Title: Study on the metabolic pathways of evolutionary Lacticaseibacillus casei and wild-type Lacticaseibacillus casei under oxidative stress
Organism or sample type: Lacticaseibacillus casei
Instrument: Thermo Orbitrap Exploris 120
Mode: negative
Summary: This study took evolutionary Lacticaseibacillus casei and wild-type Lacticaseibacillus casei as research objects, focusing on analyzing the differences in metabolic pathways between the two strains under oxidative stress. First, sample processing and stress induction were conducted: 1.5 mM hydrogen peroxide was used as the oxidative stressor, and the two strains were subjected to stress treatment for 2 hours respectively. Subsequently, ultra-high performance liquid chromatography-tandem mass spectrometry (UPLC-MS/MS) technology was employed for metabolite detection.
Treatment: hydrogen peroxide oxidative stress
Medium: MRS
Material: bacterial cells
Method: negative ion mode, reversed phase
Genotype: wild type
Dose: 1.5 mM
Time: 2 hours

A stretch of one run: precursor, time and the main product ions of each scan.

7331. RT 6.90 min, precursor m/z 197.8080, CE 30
|MZ|intensity|
|---:|---:|
|160.8422|27|
|162.8392|75|
|197.8080|100|

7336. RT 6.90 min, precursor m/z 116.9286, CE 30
|MZ|intensity|
|---:|---:|
|99.9258|2|
|116.9286|100|

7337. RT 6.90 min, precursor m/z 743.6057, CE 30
|MZ|intensity|
|---:|---:|
|100.9337|10|
|116.9190|8|
|116.9283|40|
|152.9962|33|
|226.9504|12|
|255.2332|11|
|279.2331|24|
|280.2372|20|
|281.2487|54|
|282.2521|31|
|283.2642|100|
|283.3011|7|
|284.2672|58|
|397.3720|9|
|458.2700|6|
|459.2733|8|
|696.6480|25|
|697.6588|52|

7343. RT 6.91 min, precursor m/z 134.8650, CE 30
|MZ|intensity|
|---:|---:|
|117.9179|13|
|134.8659|100|

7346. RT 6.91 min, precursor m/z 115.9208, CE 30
|MZ|intensity|
|---:|---:|
|99.9258|4|
|115.9207|100|

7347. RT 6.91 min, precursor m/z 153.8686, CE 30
|MZ|intensity|
|---:|---:|
|153.8687|100|

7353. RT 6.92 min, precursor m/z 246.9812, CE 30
|MZ|intensity|
|---:|---:|
|64.9612|3|
|130.9926|63|
|226.9449|3|
|246.9814|100|

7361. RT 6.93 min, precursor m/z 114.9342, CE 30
|MZ|intensity|
|---:|---:|
|71.0139|1|
|97.9312|2|
|99.9258|7|
|114.9341|100|

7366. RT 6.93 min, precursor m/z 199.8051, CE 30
|MZ|intensity|
|---:|---:|
|99.9258|8|
|162.8393|52|
|164.8363|49|
|199.8052|100|

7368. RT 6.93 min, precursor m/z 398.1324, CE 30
|MZ|intensity|
|---:|---:|
|83.9310|6|
|99.9259|20|
|103.9128|49|
|118.8998|78|
|119.9076|28|
|135.9028|23|
|148.9183|4|
|226.9627|3|
|286.1284|3|
|326.0872|3|
|344.1454|9|
|362.0978|3|
|362.1555|82|
|398.1324|100|

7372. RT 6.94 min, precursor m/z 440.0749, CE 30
|MZ|intensity|
|---:|---:|
|160.8423|100|
|405.1056|5|
|440.0747|63|

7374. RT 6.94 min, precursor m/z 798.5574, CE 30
|MZ|intensity|
|---:|---:|
|99.9259|3|
|116.9286|100|
|117.9289|3|

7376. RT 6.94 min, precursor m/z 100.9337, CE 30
|MZ|intensity|
|---:|---:|
|99.9258|1|
|100.9337|100|

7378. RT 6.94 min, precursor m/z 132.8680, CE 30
|MZ|intensity|
|---:|---:|
|100.9337|26|
|115.9208|100|
|132.8680|14|

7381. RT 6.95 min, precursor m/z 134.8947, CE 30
|MZ|intensity|
|---:|---:|
|117.9182|1|
|134.8947|100|

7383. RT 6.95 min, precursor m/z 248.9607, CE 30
|MZ|intensity|
|---:|---:|
|76.8394|3|
|85.3410|3|
|90.1340|3|
|112.9857|100|

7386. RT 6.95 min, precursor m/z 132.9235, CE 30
|MZ|intensity|
|---:|---:|
|100.9337|24|
|115.9208|100|
|116.9206|2|
|132.9235|34|

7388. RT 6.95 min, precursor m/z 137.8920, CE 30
|MZ|intensity|
|---:|---:|
|87.1243|1|
|93.0349|1|
|137.8919|100|

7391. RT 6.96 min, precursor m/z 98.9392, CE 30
|MZ|intensity|
|---:|---:|
|97.9313|1|
|98.9070|1|
|98.9392|100|

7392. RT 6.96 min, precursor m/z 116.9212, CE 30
|MZ|intensity|
|---:|---:|
|99.9259|100|

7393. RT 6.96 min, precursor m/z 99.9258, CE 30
|MZ|intensity|
|---:|---:|
|83.9310|3|
|99.9258|100|

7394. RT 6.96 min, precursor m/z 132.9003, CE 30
|MZ|intensity|
|---:|---:|
|100.9337|25|
|115.9208|100|
|116.9207|2|
|132.9006|19|

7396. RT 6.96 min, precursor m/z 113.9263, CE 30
|MZ|intensity|
|---:|---:|
|44.9982|2|
|46.0016|1|
|97.9314|3|
|113.9263|100|

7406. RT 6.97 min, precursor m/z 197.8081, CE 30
|MZ|intensity|
|---:|---:|
|160.8423|30|
|162.8392|75|
|197.8081|100|

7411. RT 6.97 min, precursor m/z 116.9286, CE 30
|MZ|intensity|
|---:|---:|
|99.9258|2|
|116.9287|100|

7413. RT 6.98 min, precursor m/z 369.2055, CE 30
|MZ|intensity|
|---:|---:|
|55.0678|39|
|65.0720|37|
|168.9896|100|
|226.9459|87|
|353.0712|39|

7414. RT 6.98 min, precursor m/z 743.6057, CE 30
|MZ|intensity|
|---:|---:|
|100.9342|10|
|116.9285|41|
|152.9956|40|
|255.2329|18|
|279.2322|29|
|280.2357|13|
|281.2491|59|
|282.2515|28|
|283.2645|100|
|284.2673|56|
|397.3702|9|
|440.4090|10|
|458.2710|7|
|484.7923|6|
|603.4818|7|
|696.6553|26|
|697.6624|64|
|708.6488|10|

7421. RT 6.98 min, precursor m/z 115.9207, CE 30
|MZ|intensity|
|---:|---:|
|99.9258|3|
|115.9207|100|

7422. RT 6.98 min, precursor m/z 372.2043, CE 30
|MZ|intensity|
|---:|---:|
|51.4615|100|
|55.5431|82|
|71.0314|79|
|120.3162|77|
|128.4004|79|
|279.0079|74|

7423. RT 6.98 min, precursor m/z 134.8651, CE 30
|MZ|intensity|
|---:|---:|
|117.9178|11|
|134.8660|100|
